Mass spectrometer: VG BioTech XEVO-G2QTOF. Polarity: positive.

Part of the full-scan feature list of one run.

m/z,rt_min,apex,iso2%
834.248,3.68,3.7e1,-
705.247,3.69,9.2e1,-
804.183,3.69,2.7e1,-
705.217,3.70,1.0e2,-
836.284,3.70,6.8e1,-
852.280,3.71,9.6e1,-
493.182,3.73,6.8e1,-
787.222,3.74,2.9e2,-
689.247,3.74,1.3e2,-
916.250,3.74,2.1e3,-
819.284,3.74,1.6e2,-
919.240,3.76,1.5e2,-
224.164,3.80,1.5e3,-
125.111,3.80,6.7e1,-
124.112,3.82,6.4e2,-
611.165,3.91,2.8e2,-
465.104,3.91,2.1e2,-
85.028,3.95,3.1e1,-
287.054,4.02,5.2e2,-
581.153,4.02,1.9e2,-
287.058,4.02,6.0e2,-
137.020,4.07,1.2e2,-
303.049,4.08,2.0e3,-
287.055,4.12,1.9e4,4
449.108,4.12,4.7e3,-
153.018,4.12,2.9e2,-
161.021,4.13,7.1e1,-
241.051,4.13,2.7e1,-
286.049,4.15,6.8e1,-
451.109,4.16,1.1e2,-
649.221,4.42,4.5e2,-
122.028,4.42,1.4e2,-
630.194,4.42,7.1e1,-
463.175,4.42,6.1e1,-
491.180,4.43,4.5e1,-
648.212,4.43,1.4e3,14
271.060,4.49,1.6e3,-
433.111,4.50,4.8e2,-
301.068,4.57,1.0e3,-
302.084,4.60,1.1e2,-
